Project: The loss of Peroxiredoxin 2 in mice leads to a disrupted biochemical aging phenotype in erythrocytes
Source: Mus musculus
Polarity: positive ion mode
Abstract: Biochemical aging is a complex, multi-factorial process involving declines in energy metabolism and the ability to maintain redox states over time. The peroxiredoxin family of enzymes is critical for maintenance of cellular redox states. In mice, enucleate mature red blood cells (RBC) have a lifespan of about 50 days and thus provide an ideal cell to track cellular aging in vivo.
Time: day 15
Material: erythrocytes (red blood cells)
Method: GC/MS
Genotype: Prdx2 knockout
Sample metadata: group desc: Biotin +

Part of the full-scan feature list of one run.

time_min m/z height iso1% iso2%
14.72 347.6 8.2e4 - -
14.72 252.4 7.0e4 - -
14.72 317.2 7.0e4 - -
14.72 297.8 6.4e4 - -
14.72 338.3 6.1e4 - -
14.72 342.1 2.5e5 - -
14.72 168.8 2.3e5 - -
14.72 280.6 2.1e5 - -
14.72 429.2 2.0e5 - -
14.72 251.1 1.9e5 - -
14.72 271.3 1.9e5 - -
14.72 102.2 1.6e5 - -
14.72 272.2 1.3e5 - -
14.72 455.0 1.2e5 - -
14.72 87.2 1.1e5 - -
14.72 416.5 1.1e5 - -
14.72 225.5 1.0e5 - -
14.72 318.1 9.9e4 - -
14.72 270.4 9.5e4 - -
14.72 60.2 9.3e4 - -
14.72 88.5 9.2e4 - -
14.72 346.3 7.9e4 - -
14.72 295.2 7.4e4 - -
14.72 428.4 6.9e4 - -
14.72 224.2 6.8e4 - -
14.72 238.7 6.6e4 - -
14.72 400.6 5.8e4 - -
14.73 416.0 6.6e4 - -
14.73 278.0 7.3e4 - -
14.74 294.9 7.9e4 - -
14.74 431.1 6.8e4 - -
14.74 97.6 6.0e4 - -
14.75 109.9 7.7e4 - -
14.75 104.5 6.4e4 - -
14.75 415.1 9.3e4 - -
14.76 144.8 7.4e4 - -
14.76 125.4 5.7e4 - -
14.77 106.8 7.8e4 - -
14.77 339.1 6.0e4 - -
14.77 340.0 5.7e4 - -
14.77 368.7 6.4e4 - -
14.78 146.6 1.6e5 - -
14.78 220.3 7.0e4 - -
14.78 121.0 1.0e5 - -
14.78 115.0 7.5e4 - -
14.79 162.2 7.3e4 - -
14.80 210.2 8.0e4 - -
14.80 355.0 1.5e5 - -
14.80 72.1 1.3e5 - -
14.80 284.2 6.7e4 - -
14.80 253.1 5.9e4 - -
14.81 330.0 6.0e4 - -
14.82 80.7 7.0e4 - -
14.82 96.7 6.8e4 - -
14.82 162.3 6.1e4 - -
14.82 194.3 5.9e4 - -
14.82 280.4 2.0e5 - -
14.82 76.0 6.3e4 - -
14.83 356.1 7.7e4 - -
14.83 81.2 6.7e4 - -
14.83 67.0 6.5e4 - -
14.84 128.8 7.7e4 - -
14.84 219.3 7.7e4 - -
14.84 269.1 6.1e4 28 -
14.84 428.8 1.0e5 - -
14.85 204.1 8.3e4 - -
14.85 417.1 6.0e4 - -
14.85 189.1 5.9e4 - -
14.87 342.9 1.0e5 - -
14.87 401.1 5.9e4 - -
14.87 205.9 1.5e5 - -
14.87 354.7 8.2e4 - -
14.87 103.2 6.0e4 - -
14.87 264.8 9.6e4 - -
14.87 203.5 7.3e4 - -
14.88 129.1 1.2e5 - -
14.88 266.2 7.2e4 - -
14.89 210.1 9.1e4 - -
14.89 204.4 8.0e4 - -
14.89 102.8 6.3e4 - -
14.89 179.0 5.8e4 - -
14.89 251.0 8.4e4 29 -
14.89 268.1 6.1e4 - -
14.89 92.9 5.7e4 - -
14.89 339.2 5.7e4 - -
14.90 324.3 7.1e4 - -
14.90 131.2 8.3e4 - -
14.91 121.0 5.9e4 - -
14.91 280.3 1.4e5 - -
14.91 340.1 1.1e5 - -
14.91 177.1 8.5e4 - -
14.92 96.9 7.6e4 - -
14.92 429.4 9.1e4 - -
14.92 145.6 5.7e4 - -
14.93 210.2 7.5e4 - -
14.94 285.0 6.1e4 - -
14.94 190.6 1.0e5 - -
14.94 429.0 1.3e5 - -
14.94 268.0 7.9e4 - -
14.95 265.1 1.0e5 - -
14.95 251.0 6.7e4 - -
14.95 327.1 1.6e5 - -
14.95 102.9 8.8e4 - -
14.96 71.8 1.1e5 - -
14.96 192.4 7.5e4 - -
14.96 324.3 6.6e4 - -
14.96 401.1 8.3e4 - -
14.96 81.1 8.1e4 - -
14.96 206.0 2.5e5 - -
14.96 130.7 8.1e4 - -
14.97 356.3 6.1e4 - -
14.97 131.0 7.7e4 - -
14.98 205.4 1.6e5 - -
14.98 190.4 1.1e5 - -
14.98 431.1 6.5e4 - -
14.98 357.1 6.5e4 - -
14.98 102.9 6.4e4 - -
14.98 118.0 5.7e4 - -
14.99 132.4 1.4e5 - -
14.99 145.2 6.0e4 - -
14.99 129.1 1.1e5 - -
14.99 343.5 9.7e4 - -
14.99 339.3 7.0e4 - -
14.99 121.1 6.0e4 - -
14.99 283.9 5.9e4 - -
14.99 192.1 1.4e5 - -
14.99 326.0 9.2e4 - -
14.99 69.0 7.9e4 - -
14.99 279.6 7.0e4 - -
14.99 299.1 6.6e4 - -
14.99 87.1 5.7e4 - -
15.00 340.4 1.5e5 - -
15.00 265.2 9.1e4 - -
15.00 93.1 7.3e4 - -
15.00 72.3 2.0e5 - -
15.00 194.1 7.3e4 - -
15.00 77.1 7.3e4 - -
15.00 266.1 5.9e4 - -
15.01 249.1 7.6e4 - -
15.01 359.3 5.7e4 - -
15.01 280.0 1.1e5 - -
15.01 415.0 1.3e5 - -
15.01 326.1 1.0e5 - -
15.01 131.8 6.0e4 - -
15.02 205.0 1.2e5 - -
15.02 264.8 7.4e4 - -
15.02 430.2 7.2e4 - -
15.03 279.1 7.3e4 - -
15.03 266.6 6.9e4 - -
15.03 327.9 6.8e4 - -
15.04 87.2 7.3e4 - -
15.04 222.1 6.9e4 - -
15.04 210.1 6.4e4 - -
15.04 102.9 5.8e4 - -
15.04 355.1 1.6e5 - -
15.04 313.0 6.6e4 - -
15.05 59.1 9.6e4 - -
15.05 415.8 5.9e4 - -
15.05 284.1 5.8e4 - -
15.06 354.8 1.0e5 - -
15.06 253.1 6.9e4 - -
15.06 295.3 6.4e4 - -
15.06 248.8 9.4e4 - -
15.06 415.1 8.9e4 - -
15.06 115.2 8.0e4 - -
15.06 266.2 7.9e4 - -
15.07 249.1 9.0e4 - -
15.07 190.2 7.5e4 - -
15.07 251.1 7.5e4 - -
15.07 428.8 1.0e5 - -
15.07 163.1 8.3e4 - -
15.07 176.3 5.9e4 - -
15.08 119.1 8.0e4 - -
15.09 135.0 1.4e5 - -
15.09 326.1 1.1e5 - -
15.09 279.6 7.8e4 - -
15.09 204.1 6.2e4 - -
15.09 194.1 5.8e4 - -
15.09 55.0 7.9e4 - -
15.09 280.2 9.8e4 - -
15.09 357.2 6.1e4 - -
15.10 177.0 1.2e5 - -
15.10 131.0 6.7e4 - -
15.10 149.1 6.6e4 - -
15.11 203.0 6.1e4 - -
15.11 146.5 1.2e5 - -
15.11 415.2 1.1e5 - -
15.11 340.2 9.3e4 - -
15.11 195.1 6.4e4 - -
15.12 190.2 7.9e4 - -
15.12 203.7 6.3e4 - -
15.12 220.3 6.4e4 - -
15.12 79.2 6.0e4 - -
15.12 189.1 5.9e4 - -
15.12 197.1 5.9e4 - -
15.13 355.1 1.6e5 - -
15.13 77.0 7.0e4 - -
15.13 93.1 6.8e4 - -
15.13 359.1 6.2e4 - -
15.14 146.1 1.2e5 - -
